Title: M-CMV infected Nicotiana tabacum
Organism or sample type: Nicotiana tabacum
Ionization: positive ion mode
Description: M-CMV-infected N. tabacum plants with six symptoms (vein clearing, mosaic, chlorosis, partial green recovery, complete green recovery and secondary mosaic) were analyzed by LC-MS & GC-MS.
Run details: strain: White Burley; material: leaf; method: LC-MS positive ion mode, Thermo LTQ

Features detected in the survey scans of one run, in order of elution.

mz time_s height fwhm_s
178.9 1 4.8e4 2
296.9 1 2.7e4 2
264.9 1 2.5e4 2
364.8 1 2.0e4 2
281.9 2 2.1e4 2
295.1 14 1.8e4 8
295.7 14 3.1e4 16
295.3 21 2.2e4 2
295.1 27 1.6e4 6
376.5 32 3.1e4 2
526.7 32 3.0e4 5
594.0 32 2.0e4 6
553.9 32 1.8e4 1
292.1 32 1.7e4 5
411.2 32 1.6e4 3
529.0 32 1.5e4 3
459.0 32 7.4e4 6
533.2 32 3.3e4 7
518.0 32 3.3e4 5
161.0 32 2.9e4 5
540.9 32 2.8e4 2
447.7 32 2.7e4 3
415.8 32 2.6e4 2
519.0 32 2.0e4 2
509.6 32 1.9e4 3
581.5 32 1.9e4 2
563.1 32 1.8e4 3
680.6 32 1.8e4 4
523.3 32 1.7e4 4
790.1 32 1.6e4 7
252.5 32 6.9e4 4
203.2 32 6.0e4 3
503.5 32 5.2e4 3
364.1 32 5.1e4 5
573.0 32 4.8e4 6
476.5 32 4.7e4 3
366.0 32 4.4e4 3
418.0 32 4.3e4 4
404.5 32 4.2e4 4
482.2 32 3.9e4 4
488.9 32 3.5e4 5
589.9 32 3.4e4 3
495.5 32 3.4e4 2
403.2 32 3.3e4 4
437.2 32 3.1e4 9
494.4 32 2.8e4 2
613.1 32 2.7e4 2
584.2 32 2.6e4 4
854.9 32 2.6e4 2
603.3 32 2.5e4 5
466.0 32 2.5e4 6
488.0 32 2.5e4 3
189.6 32 2.2e4 4
776.6 32 2.2e4 3
549.2 32 2.1e4 6
677.0 32 2.1e4 4
637.9 32 2.1e4 7
654.8 32 1.9e4 6
406.5 32 1.9e4 3
630.8 32 1.9e4 3
762.5 32 1.8e4 8
578.9 32 1.7e4 4
192.9 33 6.9e4 6
348.6 33 6.6e4 6
177.9 33 5.1e4 5
575.5 33 4.9e4 2
134.2 33 4.8e4 6
262.1 33 4.3e4 6
380.4 33 4.0e4 5
444.1 33 3.9e4 5
433.6 33 3.5e4 5
809.1 33 3.4e4 3
349.7 33 3.3e4 6
400.6 33 3.1e4 3
557.1 33 3.0e4 5
458.0 33 2.8e4 4
746.7 33 2.8e4 3
670.3 33 2.7e4 2
729.7 33 2.5e4 3
730.9 33 2.4e4 3
479.6 33 2.4e4 4
748.7 33 2.4e4 3
485.5 33 2.3e4 4
640.2 33 2.3e4 5
509.0 33 2.2e4 3
475.7 33 2.2e4 4
539.1 33 2.2e4 3
582.2 33 2.2e4 6
404.1 33 2.1e4 6
192.1 33 2.1e4 6
745.6 33 1.9e4 3
659.2 33 1.6e4 6
421.6 33 1.5e4 5
347.8 33 7.8e4 3
362.5 33 7.0e4 5
182.9 33 7.0e4 4
216.9 33 6.8e4 6
198.2 33 6.6e4 4
276.7 33 5.9e4 5
364.8 33 5.9e4 3
379.8 33 5.0e4 5
618.4 33 4.8e4 3
134.1 33 4.7e4 6
532.8 33 4.6e4 4
461.2 33 4.6e4 4
460.1 33 4.5e4 8
160.0 33 4.4e4 5
599.7 33 4.4e4 2
230.9 33 4.3e4 3
532.0 33 4.2e4 2
389.4 33 4.0e4 3
442.6 33 3.8e4 3
354.5 33 3.7e4 2
840.7 33 3.6e4 4
222.9 33 3.6e4 6
451.9 33 3.5e4 4
445.9 33 3.5e4 5
467.9 33 3.4e4 3
899.7 33 3.4e4 2
631.7 33 3.3e4 4
524.7 33 3.2e4 4
675.0 33 3.1e4 2
558.1 33 3.0e4 6
530.0 33 2.9e4 5
774.2 33 2.9e4 1
412.3 33 2.8e4 6
355.6 33 2.7e4 3
430.9 33 2.7e4 8
815.2 33 2.7e4 4
377.6 33 2.7e4 4
752.2 33 2.7e4 7
673.0 33 2.7e4 3
528.8 33 2.7e4 2
673.9 33 2.6e4 7
508.0 33 2.5e4 3
516.1 33 2.5e4 4
595.8 33 2.5e4 3
438.1 33 2.5e4 5
801.8 33 2.5e4 3
499.3 33 2.4e4 4
405.1 33 2.4e4 4
205.9 33 2.4e4 6
932.8 33 2.4e4 6
772.7 33 2.4e4 3
481.6 33 2.4e4 5
668.4 33 2.3e4 3
536.3 33 2.3e4 5
642.8 33 2.3e4 4
356.5 33 2.2e4 4
370.8 33 2.2e4 6
681.0 33 2.1e4 3
393.0 33 2.1e4 3
449.2 33 2.0e4 3
624.5 33 2.0e4 3
330.5 33 1.9e4 6
901.7 33 1.9e4 4
612.0 33 1.9e4 8
402.6 33 1.8e4 5
766.9 33 1.8e4 5
394.2 33 1.7e4 3
918.9 33 1.7e4 2
221.9 34 7.3e4 5
589.0 34 4.5e4 6
537.5 34 4.5e4 3
188.4 34 4.2e4 3
574.3 34 4.1e4 5
426.0 34 3.8e4 3
654.0 34 3.8e4 3
382.6 34 3.8e4 5
590.7 34 3.8e4 4
446.4 34 3.7e4 7
683.1 34 3.5e4 3
450.6 34 3.5e4 2
686.7 34 3.5e4 2
609.7 34 3.4e4 5
969.5 34 3.4e4 3
764.3 34 3.3e4 5
427.1 34 3.0e4 5
454.3 34 3.0e4 3
732.1 34 3.0e4 6
601.5 34 3.0e4 3
517.0 34 2.7e4 5
388.3 34 2.7e4 4
646.5 34 2.6e4 3
626.9 34 2.6e4 5
401.9 34 2.6e4 3
620.0 34 2.5e4 4
991.7 34 2.4e4 4
390.6 34 2.4e4 3
644.7 34 2.3e4 6
713.6 34 2.3e4 4
671.9 34 2.3e4 4
378.0 34 2.1e4 7
739.2 34 2.1e4 6
413.0 34 2.1e4 4
439.9 34 2.1e4 6
461.8 34 2.0e4 4
585.6 34 1.9e4 6
373.2 34 1.8e4 3
801.2 34 1.8e4 3
541.7 34 1.7e4 3
782.2 34 1.6e4 5
391.7 34 1.5e4 4
474.9 34 7.4e4 5
278.2 34 7.3e4 4
208.4 34 6.9e4 2
177.0 34 6.6e4 5
631.2 34 4.9e4 4
704.1 34 4.2e4 6
560.0 34 4.1e4 2
361.3 34 4.1e4 6
417.3 34 4.1e4 6
431.9 34 4.0e4 4
429.8 34 3.5e4 3
260.9 34 3.3e4 5
378.6 34 3.2e4 5
559.1 34 3.1e4 6
556.5 34 3.1e4 6
525.1 34 2.8e4 6
551.7 34 2.7e4 4
660.9 34 2.6e4 8
641.4 34 2.6e4 5
175.9 34 2.5e4 6
720.2 34 2.4e4 3
254.7 34 2.4e4 5
835.5 34 2.4e4 6
610.4 34 2.4e4 5
492.7 34 2.3e4 5
486.3 34 2.3e4 3
934.6 34 2.2e4 3
713.2 34 2.2e4 4
546.3 34 2.2e4 6
875.6 34 2.0e4 2
276.2 34 2.0e4 2
294.0 34 1.9e4 4
818.4 34 1.9e4 5
567.4 34 1.7e4 3
584.7 34 1.7e4 2
226.2 34 1.7e4 5
212.0 35 6.6e4 5
346.5 35 5.9e4 3
362.1 35 5.5e4 6
547.3 35 4.4e4 3
681.7 35 4.1e4 2
129.1 35 3.8e4 3
689.2 35 3.8e4 4
538.6 35 3.8e4 6
502.6 35 3.6e4 3
754.5 35 3.2e4 3
414.8 35 3.2e4 4
292.8 35 3.1e4 5
795.2 35 3.0e4 5
392.4 35 2.9e4 6
717.8 35 2.9e4 6
690.2 35 2.8e4 5
510.6 35 2.8e4 2
625.2 35 2.4e4 6
633.8 35 2.0e4 4
973.6 35 1.7e4 5
244.9 35 1.7e4 4
617.4 35 6.4e4 1
153.9 35 5.8e4 6
445.0 35 5.2e4 6
443.0 35 4.9e4 4
864.8 35 4.8e4 5
703.1 35 4.2e4 5
142.2 35 4.1e4 3
757.0 35 3.9e4 2
263.7 35 3.9e4 6
154.9 35 3.9e4 3
616.3 35 3.6e4 3
410.9 35 3.3e4 5
605.1 35 3.1e4 5
425.5 35 2.9e4 2
433.0 35 2.8e4 5
266.8 35 2.7e4 6
504.0 35 2.7e4 3
510.0 35 2.6e4 4
265.7 35 2.6e4 3
531.3 35 2.6e4 2
833.3 35 2.5e4 5
540.4 35 2.5e4 3
661.9 35 2.4e4 5
604.3 35 2.3e4 3
904.3 35 2.3e4 9
398.9 35 1.8e4 2
952.2 35 1.8e4 4
384.3 35 1.8e4 3
505.4 35 1.7e4 2
480.3 35 1.6e4 2
489.9 35 4.0e4 4
474.5 35 3.0e4 4
812.1 35 2.6e4 3
525.9 35 2.5e4 6
727.6 35 2.3e4 4
185.7 35 2.2e4 2
381.7 35 2.2e4 5
738.0 35 2.1e4 3
702.0 35 1.9e4 6
728.9 35 1.8e4 4
415.4 35 1.8e4 3
777.1 36 2.5e4 3
667.9 36 1.8e4 3
255.0 36 2.6e4 3
780.3 36 1.9e4 4
789.6 36 1.5e4 5
300.8 37 5.8e4 3
317.2 37 5.0e4 3
350.9 37 4.4e4 2
466.8 37 3.4e4 6
580.9 37 3.2e4 6
496.9 37 3.2e4 5
568.0 37 3.0e4 2
568.9 37 2.7e4 4
582.9 37 2.4e4 2
666.8 37 2.4e4 2
603.8 37 2.3e4 7
648.8 37 2.0e4 4
498.8 37 1.8e4 6
727.0 37 1.7e4 7
298.7 37 7.3e4 2
252.8 37 6.4e4 2
550.8 37 5.8e4 2
518.8 37 4.2e4 2
664.7 37 4.2e4 3
564.8 37 3.4e4 2
650.8 37 3.1e4 2
238.9 37 2.9e4 6
435.0 37 2.8e4 1
383.1 37 2.4e4 6
803.8 37 2.4e4 3
353.1 37 1.9e4 4
214.9 37 1.9e4 2
884.7 37 1.5e4 10
420.7 38 8.5e4 3
504.8 38 8.1e4 2
534.8 38 7.9e4 3
488.8 38 6.3e4 1
323.0 38 6.1e4 2
740.5 38 4.4e4 1
407.0 38 4.1e4 2
656.7 38 4.0e4 2
506.9 38 3.9e4 2
672.7 38 3.8e4 2
634.7 38 3.2e4 2
339.0 38 3.0e4 2
467.1 38 2.9e4 3
718.9 38 2.9e4 3
490.9 38 2.8e4 4
742.6 38 2.7e4 3
816.6 38 2.5e4 2
722.9 38 2.3e4 3
732.7 38 2.1e4 4
99.0 38 2.0e4 5
406.0 38 2.0e4 2
871.9 38 2.0e4 3
856.7 38 2.0e4 4
699.9 38 1.8e4 3
760.2 38 1.8e4 3
791.1 38 1.6e4 5
710.7 38 6.4e4 2
794.6 38 5.6e4 2
712.7 38 4.7e4 2
275.1 38 4.4e4 2
574.8 38 3.6e4 4
632.7 38 3.6e4 3
962.3 38 3.5e4 3
258.9 38 3.3e4 2
464.8 38 3.2e4 2
510.9 38 3.1e4 2
506.6 38 2.8e4 4
874.6 38 2.7e4 2
796.0 38 2.6e4 3
870.5 38 2.5e4 2
964.5 38 2.4e4 2
658.8 38 2.4e4 2
802.6 38 2.3e4 4
730.6 38 2.2e4 4
982.1 38 2.2e4 5
914.1 38 2.1e4 2
594.9 38 2.0e4 2
968.9 38 1.9e4 4
585.0 38 1.9e4 3
880.7 38 1.8e4 4
988.7 38 1.7e4 3
832.6 38 1.7e4 3
526.9 38 8.4e4 2
453.0 38 8.0e4 1
616.8 38 5.9e4 3
702.7 38 5.7e4 2
610.8 38 5.6e4 1
786.6 38 4.7e4 2
462.9 38 4.6e4 2
438.8 38 4.2e4 2
704.6 38 4.2e4 3
776.6 38 4.1e4 1
630.8 38 3.8e4 2
606.8 38 3.8e4 2
784.7 38 3.7e4 2
528.8 38 3.7e4 1
